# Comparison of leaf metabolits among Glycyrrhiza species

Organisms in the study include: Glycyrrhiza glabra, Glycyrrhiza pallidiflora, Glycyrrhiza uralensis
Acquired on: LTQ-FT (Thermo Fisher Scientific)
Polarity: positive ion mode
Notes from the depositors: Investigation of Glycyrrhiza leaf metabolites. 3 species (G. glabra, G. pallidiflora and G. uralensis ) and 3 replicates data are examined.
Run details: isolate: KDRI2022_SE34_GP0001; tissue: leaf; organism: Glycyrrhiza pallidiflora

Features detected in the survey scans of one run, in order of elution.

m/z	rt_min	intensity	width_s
345.079	7.97	1.9e4	7
407.043	7.99	7.7e4	6
402.088	7.99	2.1e4	22
557.030	8.01	3.8e4	38
340.124	8.01	2.4e4	6
340.124	8.09	2.5e4	16
345.079	8.11	2.6e4	19
377.042	8.14	3.2e4	22
379.039	8.28	2.4e4	23
235.181	8.33	5.9e4	6
215.016	8.36	2.6e4	23
380.032	8.38	4.6e4	26
423.008	8.38	2.3e4	31
235.181	8.50	8.0e4	102
377.042	8.53	2.9e4	19
235.181	8.55	6.9e4	6
309.998	8.62	4.1e4	38
309.998	8.75	3.5e4	10
469.354	8.77	1.9e4	64
235.181	8.82	6.2e4	6
377.042	8.85	2.7e4	25
235.181	9.05	6.2e4	6
380.032	9.05	4.0e4	15
380.032	9.13	3.5e4	8
377.042	9.16	2.8e4	23
380.032	9.26	3.8e4	14
377.042	9.43	2.2e4	13
380.032	9.51	3.5e4	8
309.998	9.57	3.4e4	12
607.265	9.60	2.1e4	71
379.039	9.68	1.9e4	33
629.190	9.71	6.3e4	6
624.235	9.71	4.7e4	6
607.208	9.71	3.6e4	6
321.109	9.71	3.0e4	8
664.117	9.73	8.1e4	6
228.131	9.73	7.8e4	6
286.150	9.73	7.0e4	6
228.133	9.73	6.0e4	6
291.105	9.73	4.4e4	5
559.221	9.73	4.0e4	9
316.153	9.73	2.7e4	9
721.135	9.73	2.3e4	8
615.036	9.76	3.8e4	6
529.210	9.76	2.5e4	6
507.228	9.76	2.1e4	5
477.218	9.78	1.0e5	6
256.135	9.78	5.5e4	8
448.166	9.78	3.6e4	6
256.137	9.78	3.5e4	8
453.108	9.78	3.0e4	8
661.114	9.82	8.1e4	8
261.090	9.82	3.9e4	9
707.192	9.82	3.9e4	6
256.137	9.82	3.4e4	9
261.093	9.82	2.8e4	8
475.104	9.82	2.0e4	6
377.042	9.84	2.9e4	18
469.087	9.84	2.5e4	8
380.032	9.89	4.2e4	6
309.998	9.95	4.2e4	34
379.038	9.95	2.2e4	7
235.181	10.00	7.1e4	124
332.134	10.00	5.7e4	12
344.154	10.03	2.0e4	8
349.110	10.09	4.6e4	7
379.039	10.09	2.1e4	52
380.032	10.11	4.0e4	27
344.155	10.14	5.0e4	14
349.111	10.14	4.9e4	14
309.998	10.31	3.4e4	16
377.042	10.37	2.1e4	10
308.001	10.49	4.4e4	7
235.181	10.52	5.1e4	7
377.042	10.66	2.1e4	12
380.032	10.75	3.4e4	10
377.041	10.81	2.3e4	9
380.032	10.89	3.6e4	8
380.032	11.10	3.5e4	12
377.042	11.12	2.6e4	23
309.998	11.17	3.3e4	8
322.107	11.25	1.9e4	12
380.032	11.37	3.5e4	21
235.177	11.48	3.4e4	47
380.032	11.55	3.4e4	6
379.039	11.67	2.1e4	16
380.032	11.70	3.8e4	12
353.108	11.75	2.3e4	9
375.090	11.75	2.3e4	10
275.110	11.80	2.7e4	12
380.032	11.90	3.7e4	16
377.042	11.90	2.9e4	9
326.145	11.92	2.0e4	10
331.100	11.95	3.4e4	12
289.089	11.95	2.1e4	12
284.134	11.95	2.0e4	9
273.095	11.97	2.1e4	13
380.032	12.19	3.6e4	12
377.042	12.29	2.9e4	13
309.998	12.32	3.7e4	19
379.039	12.32	2.1e4	27
627.175	12.44	6.4e4	10
314.091	12.44	5.1e4	9
235.181	12.54	4.9e4	6
380.032	12.66	4.1e4	7
235.181	12.69	6.4e4	10
704.225	12.74	6.1e4	27
309.998	12.76	3.9e4	25
709.180	12.79	6.7e4	24
309.998	12.84	3.3e4	9
669.185	12.89	2.9e4	19
664.230	12.94	3.7e4	19
379.039	12.96	2.1e4	19
380.032	13.04	4.3e4	21
270.155	13.06	1.9e4	18
1118.723	13.08	2.2e4	480
383.145	13.08	2.0e4	9
275.110	13.11	3.9e4	21
235.181	13.21	6.0e4	6
649.219	13.26	1.1e5	9
380.032	13.26	4.0e4	24
671.171	13.26	3.3e4	9
666.216	13.26	2.9e4	9
649.191	13.26	2.1e4	9
383.145	13.29	3.8e4	21
377.042	13.29	2.9e4	30
379.039	13.29	2.0e4	9
363.126	13.31	7.6e4	22
309.998	13.36	3.9e4	9
235.181	13.39	6.1e4	10
308.001	13.48	4.4e4	22
270.155	13.51	3.2e4	9
353.085	13.51	2.2e4	7
275.105	13.51	2.2e4	12
275.110	13.53	6.8e4	12
527.231	13.53	2.1e4	9
641.191	13.56	2.8e4	10
284.099	13.58	3.9e4	9
671.201	13.58	3.2e4	9
321.099	13.58	3.0e4	10
649.219	13.58	2.2e4	9
666.245	13.58	2.2e4	10
270.156	13.58	2.0e4	6
353.084	13.63	3.2e4	18
235.181	13.66	7.5e4	120
377.042	13.66	3.2e4	15
379.039	13.66	2.3e4	28
297.094	13.66	2.1e4	7
348.129	13.68	4.2e4	18
309.998	13.73	3.4e4	9
363.123	13.73	2.7e4	9
319.136	13.73	2.1e4	9
703.264	13.76	4.8e4	7
363.117	13.76	4.4e4	10
358.162	13.76	2.8e4	10
383.145	13.78	1.1e5	12
308.001	13.93	5.0e4	156
282.155	13.93	4.9e4	12
287.110	13.93	4.4e4	10
798.289	13.93	2.0e4	31
379.039	13.93	2.0e4	13
235.181	14.00	7.4e4	34
235.178	14.00	3.5e4	105
287.111	14.00	2.6e4	10
380.032	14.10	4.2e4	38
803.244	14.10	3.0e4	37
319.136	14.12	5.1e4	10
377.042	14.15	2.8e4	23
348.129	14.20	8.2e4	12
319.137	14.20	2.1e4	12
353.084	14.22	6.5e4	12
309.998	14.27	3.8e4	56
377.042	14.34	3.3e4	30
801.229	14.34	3.1e4	34
235.181	14.37	7.2e4	15
796.273	14.44	2.2e4	50
379.038	14.44	1.9e4	7
380.032	14.49	3.9e4	19
316.137	14.52	2.0e4	6
803.244	14.54	3.8e4	12
798.289	14.54	2.8e4	10
309.998	14.71	3.8e4	35
314.181	14.76	2.2e4	9
235.181	14.81	8.0e4	73
319.136	14.81	5.4e4	10
380.032	14.84	4.6e4	12
377.042	14.84	3.2e4	32
810.901	14.84	2.6e4	420
379.039	14.84	2.4e4	24
611.140	14.86	3.8e4	46
319.137	14.88	3.0e4	9
235.181	14.96	6.9e4	9
309.998	15.06	3.9e4	32
380.032	15.20	4.4e4	16
235.181	15.23	7.3e4	9
287.110	15.37	2.7e4	12
271.188	15.37	2.0e4	91
611.140	15.42	8.8e4	12
633.122	15.42	2.6e4	12
377.042	15.50	3.0e4	28
289.126	15.57	2.7e4	16
271.188	15.59	2.0e4	12
379.039	15.62	2.2e4	57
235.181	15.64	6.1e4	6
298.150	15.64	3.3e4	9
303.105	15.67	3.1e4	12
399.126	15.67	2.0e4	12
380.032	15.76	4.8e4	12
354.176	15.79	2.0e4	7
301.126	15.86	2.9e4	13
380.032	15.89	4.3e4	12
342.176	15.91	3.0e4	21
296.170	15.94	2.1e4	6
301.126	15.96	4.7e4	9
347.131	15.98	5.4e4	13
342.176	15.98	3.7e4	7
325.150	15.98	2.2e4	7
390.103	16.03	2.3e4	6
395.059	16.06	3.7e4	15
325.090	16.06	2.3e4	12
380.032	16.11	5.1e4	14
309.998	16.17	4.3e4	34
889.197	16.21	2.1e4	29
235.181	16.24	8.2e4	11
379.039	16.24	2.2e4	43
379.158	16.24	1.9e4	9
308.001	16.26	4.6e4	6
377.042	16.29	3.0e4	26
867.215	16.34	7.7e4	29
380.032	16.34	4.7e4	9
867.165	16.36	2.0e4	31
1032.293	16.39	2.2e4	12
449.224	16.39	2.1e4	6
538.156	16.41	2.1e4	10
380.032	16.51	4.6e4	7
377.042	16.51	2.8e4	7
301.126	16.61	2.1e4	7
621.143	16.63	2.2e4	17
235.181	16.66	8.2e4	6
449.224	16.66	7.5e4	13
309.998	16.68	3.7e4	9
377.042	16.68	3.0e4	12
380.032	16.73	4.7e4	16
235.181	16.75	7.0e4	6
867.199	16.86	4.4e4	14
433.168	16.86	4.0e4	12
889.197	16.86	3.7e4	12
867.165	16.86	3.4e4	12
428.213	16.86	2.5e4	8
235.181	16.93	7.4e4	6
621.143	16.93	3.4e4	9
599.161	16.96	2.1e4	12
377.042	17.01	3.4e4	28
302.129	17.05	2.0e4	9
593.242	17.10	2.1e4	12
310.150	17.12	6.7e4	20
315.105	17.12	6.3e4	19
443.116	17.12	2.6e4	12
382.171	17.15	4.6e4	12
404.153	17.15	2.5e4	6
271.188	17.17	2.1e4	19
235.181	17.20	8.5e4	87
220.118	17.27	2.4e4	9
235.181	17.29	8.2e4	6
302.129	17.29	2.9e4	7
308.001	17.32	5.2e4	43
220.118	17.32	2.9e4	16
380.032	17.34	4.9e4	6
520.237	17.34	3.0e4	10
421.134	17.34	2.2e4	12
377.042	17.36	3.3e4	13
261.133	17.36	3.3e4	9
298.117	17.36	2.5e4	7
641.233	17.36	2.5e4	7
379.039	17.36	2.2e4	9
301.120	17.39	7.2e4	13
301.123	17.39	4.5e4	13
296.164	17.39	2.7e4	12
395.060	17.39	2.2e4	6
363.096	17.39	2.1e4	13
535.299	17.39	2.0e4	12
673.196	17.44	3.1e4	12
449.225	17.44	2.8e4	10
373.077	17.49	4.3e4	7
395.059	17.51	8.8e4	13
235.181	17.51	8.7e4	19
377.042	17.51	3.1e4	23
767.129	17.51	2.7e4	10
380.032	17.56	5.1e4	21
309.998	17.65	3.4e4	7
617.127	17.68	2.9e4	14
235.181	17.70	7.3e4	4
449.127	17.70	5.7e4	22
444.171	17.70	4.9e4	23
596.148	17.70	4.5e4	17
349.147	17.78	3.1e4	10
428.212	17.85	2.0e4	10
380.032	17.87	5.3e4	24
621.143	17.87	3.2e4	13
581.150	17.87	3.1e4	10
599.161	17.87	2.5e4	11
390.103	17.90	5.0e4	13
377.042	17.90	3.5e4	10
767.128	17.90	2.9e4	10
373.077	17.92	4.5e4	10
428.213	17.97	3.9e4	9
235.181	18.01	9.3e4	83
377.042	18.01	3.4e4	7
411.186	18.06	4.5e4	14
617.127	18.06	3.2e4	12
271.188	18.06	1.9e4	40
428.213	18.09	6.8e4	13
457.096	18.11	3.4e4	9
350.145	18.11	2.5e4	10
355.100	18.14	6.2e4	9
317.121	18.14	2.8e4	10
309.999	18.16	3.5e4	9
377.042	18.23	3.7e4	10
235.181	18.25	8.4e4	10
380.032	18.25	5.4e4	10
317.121	18.25	5.2e4	10
312.165	18.25	4.2e4	14
411.186	18.28	7.5e4	11
376.029	18.28	4.5e4	204
433.155	18.28	4.1e4	11
428.200	18.28	2.7e4	10
469.354	18.28	2.0e4	92
746.236	18.30	5.2e4	26
751.191	18.30	4.6e4	23
235.181	18.37	8.3e4	6
810.400	18.40	3.0e4	579
319.136	18.44	4.9e4	10
457.096	18.44	4.5e4	10
380.032	18.49	4.7e4	16
379.039	18.52	2.5e4	7
429.210	18.52	2.1e4	7
235.181	18.61	7.4e4	6
380.032	18.61	4.9e4	10
395.095	18.66	2.3e4	13
271.188	18.71	2.0e4	42
377.042	18.73	2.9e4	12
390.103	18.78	3.8e4	6
309.998	18.80	4.3e4	9
377.042	18.85	3.2e4	7
395.055	18.85	2.1e4	29
390.103	18.88	6.7e4	20
767.129	18.88	6.1e4	9
373.077	18.88	5.8e4	27
303.142	18.88	4.0e4	13
675.211	18.88	2.5e4	10
762.173	18.88	2.5e4	11
298.186	18.88	2.3e4	13
281.160	18.88	2.0e4	10
379.039	18.90	2.7e4	27
395.048	18.90	2.6e4	27
235.181	19.04	9.1e4	6
309.999	19.09	3.9e4	7
379.039	19.09	2.7e4	7
308.001	19.16	5.7e4	66
380.032	19.16	5.5e4	31
751.134	19.16	2.1e4	7
235.181	19.19	9.2e4	6
374.108	19.19	2.1e4	17
377.042	19.23	4.1e4	16
379.064	19.23	3.1e4	23
235.181	19.26	1.0e5	30
271.188	19.26	2.3e4	48
595.145	19.28	7.9e4	14
307.081	19.28	5.5e4	16
617.127	19.28	2.0e4	11
627.190	19.40	4.5e4	10
622.234	19.40	2.7e4	11
303.108	19.42	9.2e4	16
309.999	19.42	3.0e4	9
303.101	19.42	2.0e4	17
261.131	19.47	2.8e4	12
374.108	19.47	2.2e4	10
235.181	19.49	8.0e4	9
435.150	19.52	5.2e4	12
380.032	19.52	5.1e4	9
385.146	19.52	2.9e4	6
343.179	19.54	3.1e4	20
344.123	19.54	2.0e4	7
666.318	19.57	9.2e4	15
347.123	19.57	7.0e4	18
342.168	19.57	5.5e4	18
342.173	19.57	3.2e4	18
672.277	19.57	3.0e4	17
325.149	19.57	2.7e4	11
271.189	19.57	2.0e4	6
435.150	19.64	9.8e4	8
235.180	19.64	8.7e4	12
380.032	19.64	5.8e4	28
457.132	19.64	4.5e4	15
347.128	19.64	3.9e4	18
483.209	19.64	3.2e4	12
589.144	19.64	3.1e4	17
781.275	19.64	3.0e4	14
671.244	19.64	2.4e4	18
308.001	19.67	5.4e4	84
